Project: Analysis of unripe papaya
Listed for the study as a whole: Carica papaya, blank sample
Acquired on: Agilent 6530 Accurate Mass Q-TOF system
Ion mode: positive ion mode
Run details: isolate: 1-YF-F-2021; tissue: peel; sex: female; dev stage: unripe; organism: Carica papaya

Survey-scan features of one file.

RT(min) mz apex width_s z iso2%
36.43 193.143 1.3e3 17 - -
36.43 408.308 1.7e3 4 - -
36.45 512.414 1.2e3 13 - -
36.47 228.196 1.7e3 1 - -
36.47 441.357 1.2e3 8 - -
36.48 541.448 1.3e3 6 - -
36.49 440.357 3.1e3 66 - -
36.49 540.446 3.1e3 9 - -
36.49 228.199 1.3e3 2 - -
36.51 424.284 1.4e3 7 - -
36.51 924.014 2.4e3 20 - -
36.51 274.273 2.2e3 16 - -
36.53 391.286 2.0e3 8 - -
36.54 420.321 1.4e3 13 - -
36.55 308.278 1.3e3 4 - -
36.55 142.099 1.2e3 5 - -
36.57 668.618 1.5e3 12 - -
36.57 528.411 2.2e3 30 - -
36.58 98.061 1.4e3 6 - -
36.58 468.390 1.3e3 4 - -
36.59 424.361 1.6e3 3 - -
36.59 497.422 1.5e3 5 - -
36.60 246.241 1.5e3 20 - -
36.61 239.131 2.0e3 1 - -
36.62 424.358 1.7e3 32 - -
36.62 227.178 1.7e3 5 - -
36.63 208.169 1.4e3 6 - -
36.64 239.129 2.1e3 8 - -
36.65 408.309 2.6e3 9 - -
36.65 486.389 2.5e3 8 1 -
36.66 453.396 1.9e3 7 - -
36.67 244.190 1.8e3 8 - -
36.67 694.142 2.2e3 20 - -
36.67 424.282 1.8e3 10 - -
36.68 158.963 1.6e3 8 - -
36.70 218.211 1.9e3 20 - -
36.71 409.368 1.9e3 6 - -
36.72 748.037 1.8e3 20 - -
36.72 391.285 1.7e3 8 - -
36.73 484.384 2.6e3 40 - -
